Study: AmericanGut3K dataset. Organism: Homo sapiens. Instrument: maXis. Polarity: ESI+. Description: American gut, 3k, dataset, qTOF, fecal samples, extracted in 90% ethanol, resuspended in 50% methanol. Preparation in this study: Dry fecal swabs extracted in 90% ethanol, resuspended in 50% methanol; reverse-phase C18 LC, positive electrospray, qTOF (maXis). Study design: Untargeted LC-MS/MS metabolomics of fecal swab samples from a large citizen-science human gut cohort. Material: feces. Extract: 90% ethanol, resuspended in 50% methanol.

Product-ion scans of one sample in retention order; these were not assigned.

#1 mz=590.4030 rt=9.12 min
81.0307 : 33; 117.0898 : 28; 161.1325 : 30; 172.1045 : 25; 175.1346 : 31; 186.1182 : 29; 221.1985 : 34; 247.8360 : 25; 267.1664 : 28; 310.3060 : 69; 369.2111 : 28; 374.6678 : 38; 420.8986 : 27; 447.2987 : 32; 475.1831 : 28; 571.5073 : 27; 587.5507 : 999; 588.3078 : 26; 588.3806 : 43; 588.4684 : 30; 588.5530 : 384; 590.4068 : 171

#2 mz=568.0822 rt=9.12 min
108.0845 : 13; 117.0870 : 44; 166.1243 : 29; 233.1770 : 13; 273.2131 : 15; 281.2932 : 139; 282.2459 : 30; 282.2796 : 999; 283.2827 : 192; 284.2903 : 30; 299.3032 : 190; 300.3058 : 63; 301.3064 : 14; 309.3235 : 158; 310.3093 : 859; 311.3135 : 282; 312.3184 : 29; 327.3352 : 137; 328.3416 : 52; 565.4771 : 13; 565.5662 : 873; 566.5673 : 370

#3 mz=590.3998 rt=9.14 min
87.0420 : 34; 99.0783 : 36; 117.0841 : 45; 175.1333 : 85; 197.7766 : 41; 237.1802 : 42; 309.3247 : 47; 310.2991 : 36; 313.2063 : 44; 327.3326 : 54; 363.0659 : 36; 389.2456 : 42; 435.3259 : 39; 451.3231 : 39; 531.2541 : 43; 587.3984 : 46; 587.4658 : 36; 587.5491 : 999; 588.3854 : 56; 588.5544 : 657; 588.8865 : 77; 590.4061 : 624

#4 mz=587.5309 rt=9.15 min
82.9455 : 444; 101.0566 : 460; 109.0994 : 460; 117.0920 : 539; 124.0851 : 396; 137.1287 : 460; 157.0999 : 396; 181.9473 : 507; 186.1212 : 555; 215.1471 : 793; 273.1613 : 571; 283.0327 : 492; 303.1594 : 460; 305.8665 : 460; 313.1990 : 444; 341.3095 : 428; 389.2560 : 492; 411.3534 : 476; 438.7858 : 571; 466.3110 : 492; 563.3685 : 999; 584.4575 : 444

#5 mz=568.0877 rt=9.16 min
87.0407 : 14; 108.0843 : 13; 117.0874 : 36; 130.1351 : 16; 137.1061 : 21; 175.1305 : 59; 281.2957 : 192; 282.2789 : 999; 283.2813 : 208; 284.2808 : 21; 295.9319 : 13; 299.3041 : 173; 300.3075 : 60; 301.1449 : 13; 309.3250 : 168; 310.3094 : 852; 311.3130 : 256; 312.3110 : 37; 327.3368 : 145; 328.3366 : 41; 565.5664 : 815; 566.5716 : 487

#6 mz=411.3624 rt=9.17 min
95.0855 : 81; 97.0968 : 68; 107.0493 : 91; 131.0792 : 78; 149.1280 : 68; 177.1558 : 68; 178.1651 : 81; 195.1757 : 120; 199.9843 : 75; 244.0773 : 62; 245.2370 : 110; 338.3476 : 94; 393.2953 : 71; 393.3419 : 62; 395.1802 : 52; 409.0940 : 65; 409.1900 : 75; 409.3849 : 81; 409.7377 : 55; 411.3645 : 999

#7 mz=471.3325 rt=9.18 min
119.0843 : 50; 132.0972 : 52; 133.1019 : 49; 183.1010 : 40; 185.9815 : 49; 228.0873 : 32; 233.9993 : 30; 237.0016 : 30; 248.8543 : 40; 268.9757 : 30; 300.7923 : 27; 306.9374 : 89; 321.8396 : 34; 329.7433 : 32; 341.2054 : 64; 423.3391 : 64; 450.4637 : 35; 469.2292 : 27; 469.3225 : 34; 469.5273 : 28; 471.3286 : 999

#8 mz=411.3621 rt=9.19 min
131.8526 : 87; 139.0352 : 79; 147.1140 : 79; 149.0964 : 114; 199.1308 : 87; 229.1521 : 76; 237.0629 : 89; 241.8885 : 43; 242.2000 : 60; 242.2842 : 73; 245.0810 : 65; 338.3325 : 46; 368.0462 : 65; 393.3421 : 70; 409.1204 : 51; 411.3651 : 999

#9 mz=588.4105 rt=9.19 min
87.0423 : 584; 99.0773 : 490; 117.0852 : 867; 133.0667 : 565; 175.1303 : 961; 186.1099 : 679; 227.8168 : 622; 244.9236 : 565; 268.9883 : 924; 273.1883 : 999; 304.9712 : 528; 308.3036 : 547; 337.1033 : 565; 349.1819 : 584; 389.2776 : 622; 439.3948 : 565; 498.3401 : 886; 505.3313 : 528; 530.9979 : 528; 564.3863 : 773; 565.8808 : 622; 573.4090 : 547

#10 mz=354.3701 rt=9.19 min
85.0979 : 100; 86.0552 : 68; 118.0871 : 56; 121.0604 : 61; 124.0838 : 49; 154.9915 : 61; 157.1510 : 97; 201.1651 : 58; 261.1089 : 51; 267.2393 : 83; 280.0799 : 46; 309.2478 : 58; 311.1776 : 66; 317.2399 : 49; 338.3368 : 93; 352.3633 : 51; 354.3683 : 999

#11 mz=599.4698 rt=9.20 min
87.0436 : 26; 89.0556 : 20; 101.0950 : 22; 134.0211 : 20; 137.1368 : 18; 157.0998 : 24; 159.1435 : 21; 190.8995 : 61; 197.0065 : 22; 199.1517 : 23; 203.1272 : 43; 209.9139 : 22; 258.1619 : 18; 317.1710 : 120; 322.9467 : 18; 383.3231 : 18; 384.9572 : 18; 393.3516 : 20; 411.3621 : 999; 412.3636 : 265; 413.3591 : 40; 508.4362 : 28

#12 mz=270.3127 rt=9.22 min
85.0977 : 32; 109.0621 : 20; 190.0811 : 21; 230.1396 : 21; 251.2020 : 22; 270.3141 : 999
